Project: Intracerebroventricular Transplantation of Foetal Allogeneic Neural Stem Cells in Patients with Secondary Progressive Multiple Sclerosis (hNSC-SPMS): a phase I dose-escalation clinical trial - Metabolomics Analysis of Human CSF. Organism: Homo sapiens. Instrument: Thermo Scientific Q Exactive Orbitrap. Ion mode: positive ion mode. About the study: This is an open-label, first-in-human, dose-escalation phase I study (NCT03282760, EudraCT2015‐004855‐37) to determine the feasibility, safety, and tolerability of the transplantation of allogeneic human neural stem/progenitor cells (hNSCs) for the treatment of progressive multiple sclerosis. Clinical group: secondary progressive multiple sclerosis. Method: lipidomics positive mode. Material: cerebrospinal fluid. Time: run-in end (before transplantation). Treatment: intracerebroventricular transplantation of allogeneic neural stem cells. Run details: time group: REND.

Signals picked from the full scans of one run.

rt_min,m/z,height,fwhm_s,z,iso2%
3.66,769.674,1.3e5,17,1,27
3.66,489.225,1.1e5,66,1,-
3.66,796.739,8.9e4,7,1,-
3.66,810.754,7.5e4,7,-,-
3.66,822.754,4.0e4,9,-,-
3.66,366.976,3.7e4,89,-,-
3.66,559.494,3.0e4,55,-,-
3.66,468.390,2.4e4,76,-,-
3.66,496.421,2.1e4,68,-,-
3.66,423.178,1.8e4,16,-,-
3.66,432.238,1.7e4,12,-,-
3.66,493.408,1.7e4,22,-,-
3.68,483.272,7.9e4,122,-,-
3.68,453.225,2.3e4,39,-,-
3.70,381.167,1.6e5,78,-,-
3.70,824.770,8.9e4,7,1,-
3.70,902.816,5.1e4,10,-,-
3.70,876.800,4.0e4,7,-,-
3.70,850.785,4.0e4,7,1,-
3.70,838.786,3.9e4,9,-,-
3.70,312.326,2.8e4,89,-,-
3.72,968.770,5.6e4,7,1,-
3.72,321.315,5.3e4,89,-,-
3.72,852.801,4.7e4,5,-,-
3.72,468.265,2.5e4,73,-,-
3.72,198.149,1.6e4,25,-,-
3.75,261.149,2.5e4,85,-,-
3.75,340.358,1.9e4,35,-,-
3.77,342.337,1.7e4,14,-,-
3.79,972.899,6.6e4,16,1,39
3.79,486.276,5.2e4,80,-,-
3.81,937.861,9.0e4,17,1,44
3.81,1116.996,2.1e4,12,1,-
3.81,721.414,1.8e4,31,-,-
3.81,279.232,1.4e4,18,-,-
3.81,372.319,1.4e4,5,-,-
3.81,155.118,1.2e4,12,-,-
3.83,526.282,2.9e4,74,-,-
3.83,449.273,2.7e4,76,-,-
3.83,661.358,2.6e4,72,-,-
3.83,344.353,1.9e4,25,-,-
3.83,498.249,1.5e4,36,-,-
3.86,480.323,3.2e4,87,-,-
3.86,467.243,2.4e4,74,-,-
3.86,396.175,1.7e4,27,-,-
3.86,703.406,1.3e4,13,-,-
3.86,379.202,1.2e4,12,-,-
3.88,357.140,1.6e4,22,-,-
3.88,297.290,1.6e4,27,-,-
3.88,252.131,1.6e4,26,-,-
3.88,792.964,1.4e4,18,-,-
3.90,174.149,2.2e4,33,-,-
3.90,437.227,1.8e4,21,-,-
3.90,768.411,1.7e4,17,-,-
3.90,401.196,1.7e4,23,-,-
3.90,154.123,1.6e4,14,-,-
3.90,575.105,1.5e4,18,-,-
3.90,1285.184,1.4e4,12,-,-
3.90,479.284,1.3e4,13,-,-
3.92,316.321,4.6e4,43,-,-
3.92,202.180,3.2e4,53,-,-
3.92,198.185,2.1e4,69,-,-
3.92,226.144,1.0e4,10,-,-
3.94,288.253,1.7e4,29,-,-
3.94,300.167,1.6e4,33,-,-
3.96,394.180,4.4e4,86,-,-
3.96,538.317,2.8e4,76,-,-
3.96,359.186,1.9e4,63,-,-
3.96,447.100,1.6e4,14,-,-
3.96,367.377,1.5e4,29,-,-
3.96,225.209,1.3e4,8,-,-
3.99,493.259,2.8e4,76,-,-
4.01,142.123,2.0e4,73,-,-
4.01,258.270,1.7e4,38,-,-
4.01,763.181,1.4e4,25,-,-
4.03,794.447,1.6e4,35,-,-
4.03,432.237,1.4e4,13,-,-
4.05,660.353,5.7e4,74,-,-
4.07,205.004,3.9e4,85,-,-
4.07,575.320,2.7e4,69,-,-
4.07,478.192,1.7e4,14,-,-
4.07,144.138,1.5e4,22,-,-
4.07,230.175,1.3e4,9,-,-
4.09,523.189,1.6e4,22,-,-
4.09,168.037,1.5e4,26,-,-
4.09,186.113,1.2e4,14,-,-
4.12,431.243,1.1e5,87,-,-
4.14,419.207,1.7e4,33,-,-
4.14,414.186,1.7e4,34,-,-
4.14,288.066,1.5e4,14,-,-
4.14,240.232,1.3e4,14,-,-
4.16,245.186,1.7e4,29,-,-
4.16,614.484,1.7e4,21,-,-
4.18,448.270,9.6e4,85,-,-
4.18,642.343,6.5e4,87,-,-
4.18,401.232,3.0e4,77,-,-
4.18,383.222,2.9e4,76,-,-
4.18,546.400,1.5e4,10,-,-
4.18,189.091,1.3e4,27,-,-
4.20,412.189,4.5e4,61,-,-
4.20,454.236,2.0e4,35,-,-
4.20,224.098,1.8e4,26,-,-
4.20,661.617,1.5e4,9,-,-
4.20,279.123,1.3e4,5,-,-
4.22,417.131,2.6e4,31,-,-
4.22,734.390,2.4e4,69,-,-
4.22,460.128,2.1e4,69,-,-
4.25,360.208,6.2e4,95,-,-
4.25,702.400,3.1e4,86,-,-
4.25,432.247,2.4e4,61,-,-
4.25,344.104,2.2e4,27,-,-
4.27,396.229,8.2e4,86,-,-
4.27,299.164,6.5e4,89,-,-
4.27,227.083,2.4e4,68,-,-
4.27,222.124,1.9e4,31,-,-
4.27,300.078,1.6e4,16,-,-
4.29,313.144,2.7e4,135,-,-
4.29,479.186,2.0e4,51,-,-
4.29,391.092,1.6e4,36,-,-
4.31,441.176,6.3e4,46,-,-
4.31,503.108,1.5e4,17,-,-
4.33,130.159,1.4e5,104,-,-
4.33,378.200,8.2e4,86,-,-
4.33,341.175,7.6e4,91,1,-
4.33,161.096,3.2e4,95,-,-
4.33,549.235,2.6e4,51,-,-
4.33,552.208,2.5e4,61,-,-
4.33,248.035,2.4e4,70,-,-
4.33,387.180,2.1e4,66,-,-
4.33,399.347,1.8e4,48,-,-
4.33,297.243,1.8e4,40,-,-
4.33,206.087,1.7e4,14,-,-
4.33,458.369,1.7e4,7,-,-
4.35,225.196,5.6e4,113,-,-
4.35,252.167,4.7e4,90,-,-
4.35,501.233,4.6e4,48,-,-
4.35,526.432,3.3e4,132,-,-
4.35,436.145,3.2e4,63,-,-
4.35,201.072,3.2e4,57,-,-
4.35,519.343,1.7e4,20,-,-
4.35,203.077,1.7e4,12,-,-
4.35,176.023,1.6e4,29,-,-
4.35,590.427,1.6e4,40,-,-
4.35,237.064,1.6e4,13,-,-
4.38,485.273,2.5e5,87,-,-
4.38,420.246,9.4e4,86,-,-
4.38,192.110,6.3e4,87,-,-
4.38,643.346,3.3e4,80,-,-
4.38,170.165,2.3e4,86,-,-
4.38,570.458,2.1e4,80,-,-
4.38,265.124,2.0e4,47,-,-
4.38,241.173,1.9e4,70,-,-
4.38,478.192,1.8e4,17,-,-
4.38,323.077,1.7e4,20,-,-
4.38,210.102,1.6e4,14,-,-
4.38,679.367,1.6e4,42,-,-
4.40,167.154,8.6e4,168,-,-
4.40,220.103,7.5e4,56,-,-
4.40,504.208,4.6e4,76,-,-
4.40,226.180,4.5e4,102,-,-
4.40,173.096,4.5e4,90,-,-
4.40,502.236,3.6e4,94,-,-
4.40,205.067,2.9e4,50,-,-
4.40,525.189,2.8e4,59,-,-
4.40,389.151,1.8e4,14,-,-
4.40,452.395,1.7e4,48,-,-
4.40,157.975,1.5e4,12,-,-
4.40,722.508,1.4e4,10,-,-
4.42,490.316,3.3e4,87,-,-
4.42,228.083,1.8e4,9,-,-
4.42,540.446,1.7e4,7,-,-
4.42,154.123,1.4e4,16,-,-
4.44,184.189,7.9e4,90,-,-
4.44,264.148,5.7e4,53,-,-
4.44,278.128,4.6e4,46,-,-
4.44,203.093,4.1e4,46,-,-
4.44,266.120,3.6e4,44,-,-
4.44,239.101,2.7e4,39,-,-
4.44,450.249,2.4e4,68,-,-
4.44,351.002,2.4e4,20,-,-
4.44,221.135,2.2e4,39,-,-
4.44,442.179,2.1e4,40,-,-
4.44,520.186,1.9e4,55,-,-
4.46,251.164,2.6e5,98,-,-
4.46,247.051,2.2e5,73,-,-
4.46,479.320,1.7e5,93,-,-
4.46,257.168,3.1e4,133,-,-
4.46,473.290,2.4e4,63,-,-
4.46,457.199,2.3e4,63,-,-
4.46,679.014,1.7e4,8,-,-
4.48,438.276,4.6e4,81,-,-
4.48,184.170,3.8e4,95,-,-
4.48,288.253,1.8e4,18,-,-
4.48,528.323,1.8e4,60,-,-
4.51,461.290,1.3e5,90,1,-
4.51,170.173,3.1e4,86,-,-
4.51,156.138,2.0e4,63,-,-
4.51,184.133,1.9e4,13,-,-
4.53,141.139,1.1e5,93,-,-
4.53,274.274,6.7e4,104,-,-
4.53,478.281,6.0e4,81,1,-
4.53,399.165,1.8e4,42,-,-
4.53,128.107,1.5e4,13,-,-
4.55,135.081,1.2e5,90,-,-
4.55,228.020,5.3e4,78,-,-
4.55,444.151,2.8e4,68,-,-
4.55,220.139,2.5e4,50,-,-
4.55,158.154,2.3e4,74,-,-
4.55,198.080,1.6e4,10,-,-
4.57,467.262,1.3e5,90,-,-
4.57,527.320,7.7e4,82,-,-
4.57,271.051,5.5e4,64,-,-
4.57,263.152,4.7e4,51,-,-
4.57,170.154,4.1e4,99,-,-
4.57,379.131,2.1e4,68,-,-
4.57,248.051,1.9e4,61,-,-
4.57,556.442,1.8e4,13,-,-
4.59,477.189,4.1e4,72,-,-
4.59,193.007,3.7e4,56,-,-
4.59,238.105,2.7e4,39,-,-
4.59,288.066,2.0e4,30,-,-
4.64,210.121,2.1e5,90,-,-
4.64,413.232,3.4e4,91,-,-
4.64,397.142,2.9e4,76,-,-
4.64,302.305,2.0e4,78,-,-
4.64,452.395,1.7e4,8,-,-
4.66,169.170,2.6e5,93,-,-
4.66,526.317,2.1e5,87,-,-
4.66,436.234,1.4e5,83,-,-
4.66,198.205,1.2e5,96,-,-
4.66,290.082,9.3e4,63,-,-
4.66,720.410,3.9e4,83,-,-
4.66,424.363,2.1e4,64,-,-
4.66,284.186,2.0e4,65,-,-
4.66,498.249,1.6e4,17,-,-
4.66,458.369,1.5e4,13,-,-
4.68,418.223,1.8e5,86,1,-
4.68,462.161,1.1e5,59,1,-
4.68,574.317,6.1e4,83,-,-
4.68,430.259,4.3e4,96,-,-
4.68,290.269,4.2e4,112,-,-
4.68,218.010,2.0e4,33,-,-
4.68,220.170,1.9e4,68,-,-
4.68,431.086,1.9e4,8,-,-
4.68,419.207,1.8e4,13,-,-
4.70,435.142,9.1e4,61,-,-
4.70,204.020,4.7e4,74,-,-
4.72,678.364,4.2e4,91,-,-
4.72,437.139,4.2e4,56,-,-
4.72,437.237,4.0e4,68,-,-
4.72,212.037,3.0e4,43,-,-
4.72,224.098,1.9e4,7,-,-
4.75,459.187,1.7e5,46,1,-
4.75,475.164,8.2e4,34,-,-
4.75,473.265,6.1e4,36,-,-
4.75,478.138,5.6e4,38,-,-
4.75,209.201,5.1e4,152,-,-
4.75,451.120,3.9e4,39,-,-
4.75,457.153,3.2e4,39,-,-
4.75,434.113,1.7e4,10,-,-
4.77,221.124,2.5e5,44,1,16
4.77,218.107,2.2e5,7,-,-
4.77,177.044,2.1e5,7,-,-
4.77,301.045,1.9e5,5,-,-
4.77,260.154,1.8e5,7,-,-
4.77,237.138,1.7e5,8,-,-
4.77,218.070,1.7e5,36,-,-
4.77,175.064,1.6e5,7,-,-
4.77,235.122,1.6e5,7,-,-
4.77,326.094,1.5e5,5,-,-
4.77,159.033,1.5e5,7,-,-
4.77,342.072,1.5e5,5,-,-
4.77,319.055,1.3e5,5,-,-
4.77,217.111,1.2e5,5,-,-
4.77,303.078,1.1e5,5,-,-
4.77,279.185,1.1e5,8,-,-
4.77,177.080,1.1e5,7,-,-
4.77,146.154,1.1e5,52,-,-
4.77,277.169,1.1e5,5,-,-
4.77,158.049,1.0e5,7,-,-
4.77,216.091,9.4e4,7,-,-
4.77,279.112,8.6e4,7,-,-
4.77,249.254,8.5e4,12,-,-
4.77,247.114,8.0e4,36,-,-
4.77,237.101,6.9e4,18,-,-
4.77,241.123,6.7e4,5,-,-
4.77,258.138,6.5e4,5,-,-
4.77,201.109,6.3e4,5,-,-
4.77,235.238,6.1e4,10,-,-
4.77,199.039,6.1e4,13,-,-
4.77,239.126,5.7e4,12,-,-
4.77,198.080,5.7e4,5,-,-
4.77,256.184,5.7e4,17,-,-
4.77,266.145,5.6e4,35,-,-
4.77,321.080,5.6e4,7,-,-
4.77,348.099,5.2e4,4,-,-
4.77,496.340,4.8e4,7,-,-
4.77,236.073,4.0e4,5,-,-
4.77,230.248,4.0e4,66,-,-
4.77,179.077,4.0e4,9,-,-
4.77,364.077,3.9e4,5,-,-
4.77,323.077,3.8e4,9,-,-
4.77,346.101,3.5e4,39,-,-
4.77,282.123,3.5e4,17,-,-
4.77,524.372,3.1e4,5,-,-
4.77,519.344,3.0e4,13,-,-
4.77,222.065,2.9e4,17,-,-
4.77,228.083,2.6e4,10,-,-
4.77,284.331,2.5e4,5,-,-
4.77,368.425,2.4e4,7,-,-
4.79,181.029,2.6e5,7,-,-
4.79,178.050,2.3e5,7,-,-
4.79,165.051,2.1e5,7,-,-
4.79,263.134,2.1e5,7,1,11
4.79,225.109,1.9e5,7,-,-
4.79,185.083,1.9e5,7,-,-
4.79,158.011,1.8e5,7,-,-
4.79,241.086,1.7e5,7,-,-
4.79,140.986,1.7e5,8,-,-
4.79,161.066,1.5e5,7,-,-
4.79,140.002,1.5e5,7,-,-
4.79,305.110,1.3e5,4,-,-
4.79,379.075,1.2e5,5,-,-
4.79,319.018,1.1e5,4,-,-
4.79,241.036,1.1e5,5,-,-
4.79,143.055,1.1e5,7,-,-
4.79,160.017,9.9e4,7,-,-
4.79,180.045,9.6e4,7,-,-
4.79,360.044,9.6e4,5,-,-
4.79,261.155,9.1e4,7,-,-
4.79,201.097,8.3e4,7,-,-
4.79,216.053,8.2e4,7,-,-
4.79,260.081,7.8e4,7,-,-
4.79,158.973,7.7e4,8,-,-
4.79,361.042,7.2e4,5,-,-
4.79,176.983,6.8e4,8,-,-
4.79,160.007,6.6e4,7,-,-
4.79,237.064,6.6e4,5,-,-
4.79,179.048,6.3e4,7,-,-
4.79,381.071,6.3e4,4,-,-
4.79,216.028,6.2e4,7,-,-
4.79,238.061,6.2e4,7,-,-
4.79,221.160,5.7e4,7,-,-
4.79,380.073,5.7e4,5,-,-
4.79,389.151,5.4e4,5,-,-
4.79,142.035,5.2e4,40,-,-
4.79,202.129,4.7e4,8,-,-
4.79,216.017,4.3e4,5,-,-
4.79,217.012,3.9e4,35,-,-
4.79,172.976,3.8e4,9,-,-
4.81,220.028,2.1e5,7,-,-
4.81,183.010,1.9e5,7,-,-
4.81,161.014,1.7e5,7,-,-
4.81,197.022,1.7e5,7,-,-
4.81,140.996,1.3e5,7,-,-
4.81,155.996,1.3e5,7,-,-
4.81,182.022,1.2e5,7,-,-
4.81,157.975,1.1e5,7,-,-
4.81,175.985,1.1e5,7,-,-
4.81,175.001,9.9e4,5,-,-
4.81,204.994,6.1e4,5,-,-
4.81,261.181,5.0e4,7,-,-
4.81,143.981,5.0e4,5,-,-
4.81,257.933,4.7e4,5,-,-
4.81,240.028,4.6e4,7,-,-
4.81,159.970,4.1e4,5,-,-
4.81,239.978,3.7e4,5,-,-
4.81,370.247,2.2e4,5,-,-
4.83,247.167,1.5e5,10,-,-
4.83,280.954,5.5e4,5,-,-
4.83,146.165,4.4e4,7,-,-
4.85,154.120,4.0e4,8,-,-
4.85,140.105,3.5e4,8,-,-
4.85,165.114,1.5e4,7,-,-
4.88,207.124,1.2e4,5,-,-
